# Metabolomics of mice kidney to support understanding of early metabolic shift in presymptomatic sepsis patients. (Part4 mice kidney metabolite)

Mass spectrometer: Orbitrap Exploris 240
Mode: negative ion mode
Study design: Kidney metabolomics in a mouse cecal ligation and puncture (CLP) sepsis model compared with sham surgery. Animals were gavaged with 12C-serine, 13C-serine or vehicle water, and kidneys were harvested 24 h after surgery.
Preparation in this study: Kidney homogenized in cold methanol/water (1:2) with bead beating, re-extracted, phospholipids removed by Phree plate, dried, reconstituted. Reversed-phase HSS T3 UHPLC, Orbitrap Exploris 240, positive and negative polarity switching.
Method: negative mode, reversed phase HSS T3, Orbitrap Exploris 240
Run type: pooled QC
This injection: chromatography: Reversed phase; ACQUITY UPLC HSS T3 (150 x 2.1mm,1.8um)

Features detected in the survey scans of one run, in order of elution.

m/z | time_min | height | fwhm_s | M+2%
508.086 | 9.08 | 6.2e4 | 3 | -
383.220 | 9.08 | 5.6e4 | 3 | -
495.115 | 9.09 | 2.5e5 | 5 | 40
514.148 | 9.09 | 1.3e5 | 4 | -
550.125 | 9.09 | 8.4e4 | 5 | -
476.104 | 9.09 | 5.4e4 | 3 | -
462.888 | 9.10 | 1.0e5 | 14 | -
511.828 | 9.10 | 5.2e4 | 28 | -
545.198 | 9.13 | 5.3e4 | 3 | -
443.332 | 9.14 | 3.2e5 | 4 | -
532.220 | 9.14 | 1.7e5 | 4 | -
542.249 | 9.14 | 1.7e5 | 3 | -
522.192 | 9.14 | 1.0e5 | 4 | -
524.189 | 9.14 | 5.6e4 | 3 | -
489.214 | 9.16 | 1.7e5 | 4 | -
557.202 | 9.16 | 1.3e5 | 3 | -
506.204 | 9.16 | 9.0e4 | 3 | -
406.122 | 9.21 | 5.8e4 | 4 | -
582.881 | 9.21 | 5.7e4 | 62 | -
92.920 | 9.23 | 5.4e4 | 43 | -
520.162 | 9.25 | 1.1e5 | 4 | -
408.101 | 9.27 | 3.3e5 | 4 | 34
421.079 | 9.27 | 1.5e5 | 5 | -
430.130 | 9.27 | 1.4e5 | 3 | -
418.130 | 9.27 | 1.2e5 | 3 | -
373.204 | 9.27 | 1.2e5 | 3 | -
510.133 | 9.27 | 9.1e4 | 5 | -
431.107 | 9.27 | 7.1e4 | 3 | -
476.088 | 9.27 | 6.0e4 | 3 | -
555.408 | 9.27 | 5.6e4 | 3 | -
709.991 | 9.28 | 8.2e4 | 3 | -
480.103 | 9.28 | 7.6e4 | 5 | -
423.075 | 9.28 | 5.4e4 | 3 | -
250.145 | 9.31 | 6.8e4 | 3 | -
371.291 | 9.32 | 6.7e4 | 3 | -
485.279 | 9.33 | 3.7e5 | 4 | -
304.915 | 9.34 | 6.2e4 | 6 | -
219.951 | 9.38 | 7.9e4 | 4 | -
361.166 | 9.40 | 7.4e4 | 4 | -
529.305 | 9.41 | 2.3e5 | 4 | -
